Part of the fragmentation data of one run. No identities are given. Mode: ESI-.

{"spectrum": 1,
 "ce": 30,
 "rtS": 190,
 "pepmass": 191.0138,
 "msms": {"108.022": 95,"109.029": 100,"111.045": 28,"127.040": 52}}

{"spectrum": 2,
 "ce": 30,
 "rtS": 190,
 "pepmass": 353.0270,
 "msms": {"127.040": 4,"135.045": 17,"173.045": 9,"179.035": 5,"191.056": 100}}

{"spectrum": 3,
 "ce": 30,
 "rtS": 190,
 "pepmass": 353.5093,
 "msms": {"135.045": 17,"173.045": 9,"179.035": 5,"191.056": 100,"192.059": 19}}

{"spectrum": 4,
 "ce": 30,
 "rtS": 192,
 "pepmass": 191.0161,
 "msms": {"108.021": 45,"109.029": 100,"111.043": 24,"127.040": 27,"137.023": 26}}

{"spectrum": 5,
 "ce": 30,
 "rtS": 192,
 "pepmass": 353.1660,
 "msms": {"127.040": 4,"135.045": 17,"173.045": 10,"179.034": 6,"191.056": 100}}

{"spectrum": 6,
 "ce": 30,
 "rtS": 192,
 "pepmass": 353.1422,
 "msms": {"127.040": 4,"135.045": 18,"173.045": 11,"179.035": 6,"191.056": 100}}

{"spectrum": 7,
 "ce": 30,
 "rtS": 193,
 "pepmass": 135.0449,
 "msms": {"134.037": 100}}

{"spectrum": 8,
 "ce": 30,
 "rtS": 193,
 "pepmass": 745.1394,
 "msms": {"179.037": 4,"191.056": 8,"353.085": 7,"391.045": 100,"745.137": 11}}

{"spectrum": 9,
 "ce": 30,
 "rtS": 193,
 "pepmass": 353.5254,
 "msms": {"127.041": 7,"135.045": 18,"136.047": 4,"173.046": 9,"179.034": 7,"191.056": 100,"192.059": 22}}

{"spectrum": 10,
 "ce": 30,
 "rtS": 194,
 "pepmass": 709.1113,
 "msms": {"173.045": 30,"174.049": 10,"175.050": 7,"179.035": 19,"180.038": 9,"181.040": 4,"191.056": 100,"192.060": 38,"193.061": 24,"353.089": 34,"354.092": 24,"355.094": 28}}

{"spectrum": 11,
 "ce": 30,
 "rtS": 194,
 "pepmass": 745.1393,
 "msms": {"179.037": 5,"191.057": 7,"391.044": 100}}

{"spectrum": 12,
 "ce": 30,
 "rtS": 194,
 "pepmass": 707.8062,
 "msms": {"173.045": 27,"174.049": 9,"179.035": 16,"180.038": 7,"191.056": 100,"192.059": 29,"353.089": 39,"354.091": 37}}

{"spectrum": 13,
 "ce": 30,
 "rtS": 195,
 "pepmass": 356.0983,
 "msms": {"135.044": 32,"191.057": 77,"192.059": 45,"193.061": 100,"194.064": 96}}

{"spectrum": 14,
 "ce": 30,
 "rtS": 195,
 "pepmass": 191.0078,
 "msms": {"108.022": 58,"109.029": 73,"127.039": 100}}

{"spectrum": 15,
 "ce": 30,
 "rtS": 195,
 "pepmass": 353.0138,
 "msms": {"127.040": 4,"135.045": 18,"173.045": 11,"179.035": 6,"191.056": 100}}

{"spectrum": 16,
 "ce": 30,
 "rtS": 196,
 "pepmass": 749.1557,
 "msms": {"375.071": 100}}

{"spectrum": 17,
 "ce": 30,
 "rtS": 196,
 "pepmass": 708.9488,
 "msms": {"173.045": 25,"174.049": 10,"175.050": 7,"179.035": 10,"180.038": 5,"181.041": 5,"191.056": 100,"192.059": 34,"193.061": 27,"353.088": 28,"354.091": 28,"355.094": 32}}

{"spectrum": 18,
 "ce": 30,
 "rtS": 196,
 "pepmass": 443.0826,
 "msms": {"173.046": 59,"191.055": 100}}

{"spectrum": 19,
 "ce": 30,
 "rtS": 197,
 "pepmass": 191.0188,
 "msms": {"108.021": 47,"109.030": 81,"127.039": 100}}

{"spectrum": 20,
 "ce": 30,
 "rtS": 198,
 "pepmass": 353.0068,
 "msms": {"127.040": 4,"135.045": 19,"173.045": 10,"179.035": 6,"191.056": 100}}

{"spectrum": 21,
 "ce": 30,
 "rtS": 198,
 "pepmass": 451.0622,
 "msms": {"173.046": 15,"179.034": 10,"191.056": 100}}

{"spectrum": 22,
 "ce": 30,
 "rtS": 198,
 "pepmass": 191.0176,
 "msms": {"108.022": 100}}

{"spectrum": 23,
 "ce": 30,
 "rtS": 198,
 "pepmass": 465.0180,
 "msms": {"110.977": 10,"191.056": 100,"192.996": 50,"375.068": 10}}

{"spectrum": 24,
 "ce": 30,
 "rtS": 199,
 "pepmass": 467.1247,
 "msms": {"163.113": 91,"191.054": 52,"241.002": 45,"259.029": 41,"387.165": 100,"467.123": 53}}

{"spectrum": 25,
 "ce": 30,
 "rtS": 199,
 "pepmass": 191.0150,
 "msms": {"109.029": 90,"111.044": 51,"127.041": 100}}

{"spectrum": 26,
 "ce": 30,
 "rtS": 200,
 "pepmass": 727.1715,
 "msms": {"173.046": 5,"191.056": 100,"353.087": 43,"375.072": 8}}

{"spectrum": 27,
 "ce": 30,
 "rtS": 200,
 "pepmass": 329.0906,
 "msms": {"329.092": 100}}

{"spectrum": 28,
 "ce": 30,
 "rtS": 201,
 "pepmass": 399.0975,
 "msms": {"135.046": 14,"173.045": 12,"179.035": 9,"191.057": 100}}

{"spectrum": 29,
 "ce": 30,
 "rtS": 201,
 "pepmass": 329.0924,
 "msms": {"329.091": 100}}

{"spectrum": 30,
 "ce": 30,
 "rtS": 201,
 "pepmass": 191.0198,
 "msms": {"127.038": 100}}

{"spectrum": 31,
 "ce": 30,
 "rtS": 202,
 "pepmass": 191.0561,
 "msms": {"109.029": 49,"191.056": 100}}

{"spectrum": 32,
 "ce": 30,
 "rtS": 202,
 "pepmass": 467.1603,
 "msms": {"163.114": 6,"191.058": 8,"387.167": 20,"409.119": 14,"467.160": 100}}

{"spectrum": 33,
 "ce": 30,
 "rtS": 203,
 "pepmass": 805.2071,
 "msms": {"101.024": 42,"165.018": 85,"179.057": 61,"221.068": 47,"263.078": 100,"327.070": 37,"463.093": 43}}

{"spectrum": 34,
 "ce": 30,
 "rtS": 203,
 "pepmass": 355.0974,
 "msms": {"135.046": 31,"173.044": 11,"174.047": 11,"175.049": 15,"191.055": 75,"192.059": 52,"193.061": 100}}

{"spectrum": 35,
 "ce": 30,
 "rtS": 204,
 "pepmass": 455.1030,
 "msms": {"455.103": 100}}

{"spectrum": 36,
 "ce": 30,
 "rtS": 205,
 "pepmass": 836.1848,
 "msms": {"248.987": 22,"371.022": 100,"836.184": 29}}

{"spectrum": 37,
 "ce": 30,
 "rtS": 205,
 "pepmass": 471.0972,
 "msms": {"471.096": 100}}

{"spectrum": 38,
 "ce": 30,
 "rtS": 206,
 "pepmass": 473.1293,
 "msms": {"135.044": 100,"179.035": 72,"191.054": 43}}

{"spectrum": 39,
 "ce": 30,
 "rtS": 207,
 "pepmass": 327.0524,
 "msms": {"118.942": 100,"267.031": 49}}

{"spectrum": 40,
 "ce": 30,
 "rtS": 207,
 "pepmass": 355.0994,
 "msms": {"160.017": 90,"175.038": 83,"191.056": 58,"192.061": 38,"193.060": 100}}

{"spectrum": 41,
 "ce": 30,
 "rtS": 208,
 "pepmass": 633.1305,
 "msms": {"225.114": 4,"305.070": 100,"327.052": 11}}

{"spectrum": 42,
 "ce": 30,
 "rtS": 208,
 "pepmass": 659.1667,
 "msms": {"225.112": 6,"305.070": 100}}

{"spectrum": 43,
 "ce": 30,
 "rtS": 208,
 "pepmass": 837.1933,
 "msms": {"305.070": 100,"305.909": 3}}

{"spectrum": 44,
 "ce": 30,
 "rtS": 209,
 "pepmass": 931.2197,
 "msms": {"305.070": 100}}

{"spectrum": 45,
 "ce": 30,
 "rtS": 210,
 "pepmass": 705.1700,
 "msms": {"191.056": 18,"252.125": 5,"305.070": 8,"321.039": 15,"339.051": 73,"513.106": 100}}

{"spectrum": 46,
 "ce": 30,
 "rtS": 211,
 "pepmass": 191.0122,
 "msms": {"109.028": 100}}

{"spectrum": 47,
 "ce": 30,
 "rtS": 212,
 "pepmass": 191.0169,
 "msms": {"191.058": 100}}

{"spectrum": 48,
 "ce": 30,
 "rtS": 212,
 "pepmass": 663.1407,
 "msms": {"225.114": 7,"305.070": 100}}

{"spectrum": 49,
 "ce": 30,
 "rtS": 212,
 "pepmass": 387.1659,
 "msms": {"163.113": 100}}

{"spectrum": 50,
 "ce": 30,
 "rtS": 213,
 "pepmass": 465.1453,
 "msms": {"159.031": 2,"191.055": 14,"241.002": 9,"465.145": 100}}

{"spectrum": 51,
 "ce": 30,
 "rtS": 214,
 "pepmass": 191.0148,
 "msms": {"109.028": 100}}

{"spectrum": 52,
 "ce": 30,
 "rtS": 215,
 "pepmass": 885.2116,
 "msms": {"269.085": 5,"313.071": 17,"339.052": 75,"353.090": 8,"369.083": 32,"531.116": 100,"885.223": 13}}

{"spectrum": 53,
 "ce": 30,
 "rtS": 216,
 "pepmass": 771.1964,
 "msms": {"239.060": 100,"301.034": 9,"339.048": 15,"463.094": 19,"531.116": 16,"609.148": 30,"771.200": 91}}

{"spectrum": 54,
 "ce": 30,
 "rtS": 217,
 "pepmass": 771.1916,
 "msms": {"239.060": 100,"339.056": 7,"463.091": 18,"531.116": 11,"608.147": 8,"609.146": 17,"771.202": 55}}

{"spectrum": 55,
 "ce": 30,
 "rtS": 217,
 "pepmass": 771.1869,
 "msms": {"239.059": 100,"301.037": 7,"339.053": 7,"463.092": 8,"531.115": 14,"609.145": 7}}

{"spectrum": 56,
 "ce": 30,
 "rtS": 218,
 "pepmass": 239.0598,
 "msms": {"113.096": 100,"141.094": 27,"159.103": 70}}

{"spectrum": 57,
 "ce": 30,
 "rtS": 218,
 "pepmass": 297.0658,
 "msms": {"149.026": 100,"161.025": 55,"208.516": 21,"208.991": 69}}

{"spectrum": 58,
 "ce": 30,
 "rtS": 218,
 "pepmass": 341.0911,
 "msms": {"137.026": 9,"148.059": 4,"150.972": 10,"241.003": 16,"341.092": 100}}

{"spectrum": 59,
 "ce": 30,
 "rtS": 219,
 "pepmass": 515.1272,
 "msms": {"126.904": 15,"133.031": 11,"161.024": 100,"173.045": 30,"179.035": 23,"191.055": 57,"255.069": 12,"281.047": 19,"297.075": 13,"471.149": 8}}

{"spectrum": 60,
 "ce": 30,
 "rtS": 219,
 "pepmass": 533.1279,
 "msms": {"135.045": 100,"173.045": 56,"179.035": 40,"191.056": 61,"192.060": 12,"197.046": 10,"229.013": 12,"230.019": 9,"231.021": 10,"269.077": 8,"295.060": 8,"297.067": 13,"335.076": 14,"339.052": 24,"340.054": 17,"341.057": 32,"353.087": 16,"371.098": 38}}

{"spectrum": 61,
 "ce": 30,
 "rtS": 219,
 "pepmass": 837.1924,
 "msms": {"305.071": 100,"305.106": 4,"339.050": 4,"531.116": 5}}

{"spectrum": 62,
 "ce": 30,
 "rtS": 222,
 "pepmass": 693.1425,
 "msms": {"147.043": 4,"159.046": 5,"173.045": 7,"191.057": 15,"229.014": 11,"269.081": 7,"295.060": 14,"300.028": 18,"301.038": 6,"305.109": 6,"313.071": 5,"323.017": 7,"339.052": 100,"351.073": 6,"353.087": 12,"487.124": 8,"531.113": 8,"625.143": 66}}

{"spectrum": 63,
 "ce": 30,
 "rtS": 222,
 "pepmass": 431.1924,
 "msms": {"153.092": 100}}

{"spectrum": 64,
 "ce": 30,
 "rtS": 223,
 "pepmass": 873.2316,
 "msms": {"203.093": 3,"300.030": 3,"341.090": 7,"625.142": 100}}

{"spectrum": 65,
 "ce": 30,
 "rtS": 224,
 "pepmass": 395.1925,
 "msms": {"113.023": 100,"365.460": 40}}

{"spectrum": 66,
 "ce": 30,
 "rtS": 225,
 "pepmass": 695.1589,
 "msms": {"135.043": 15,"173.045": 75,"179.035": 73,"191.057": 58,"255.066": 18,"270.083": 11,"296.064": 15,"305.106": 19,"315.088": 18,"339.054": 79,"340.056": 88,"341.060": 78,"353.089": 100,"359.077": 55,"489.142": 13,"515.122": 16,"533.132": 98,"627.145": 16}}

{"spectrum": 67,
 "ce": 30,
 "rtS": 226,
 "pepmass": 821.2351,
 "msms": {"304.983": 6,"305.070": 49,"305.107": 100,"515.120": 7}}

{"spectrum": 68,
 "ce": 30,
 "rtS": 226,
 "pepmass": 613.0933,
 "msms": {"135.046": 7,"173.046": 11,"179.034": 24,"191.056": 31,"353.089": 100,"451.081": 6,"515.122": 30,"516.121": 4}}

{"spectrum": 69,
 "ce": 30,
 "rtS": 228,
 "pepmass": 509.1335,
 "msms": {"223.134": 53,"267.119": 32,"347.079": 62,"509.135": 100}}

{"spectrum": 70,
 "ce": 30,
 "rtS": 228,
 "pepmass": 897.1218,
 "msms": {"301.036": 86,"353.091": 3,"380.993": 100,"515.120": 14,"516.122": 6}}

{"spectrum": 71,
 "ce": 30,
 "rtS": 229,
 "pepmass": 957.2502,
 "msms": {"353.087": 4,"441.123": 100,"515.120": 9}}

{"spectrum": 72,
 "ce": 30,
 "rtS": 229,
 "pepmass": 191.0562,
 "msms": {"108.021": 100,"191.054": 82}}

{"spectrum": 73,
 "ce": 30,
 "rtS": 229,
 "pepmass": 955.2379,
 "msms": {"353.090": 4,"439.108": 100,"515.121": 15}}

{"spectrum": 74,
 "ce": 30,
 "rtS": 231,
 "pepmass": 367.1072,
 "msms": {"135.046": 69,"151.002": 77,"191.058": 100,"227.128": 97}}

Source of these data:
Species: Ipomoea batatas
Mass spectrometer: Shimadzu LCMS-9030
Method: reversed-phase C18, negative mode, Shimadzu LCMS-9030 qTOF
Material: leaves
Strain: Atacama
Extract: 80% methanol
Sample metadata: number: 4; sample source: leaves Biological Replication
Dataset: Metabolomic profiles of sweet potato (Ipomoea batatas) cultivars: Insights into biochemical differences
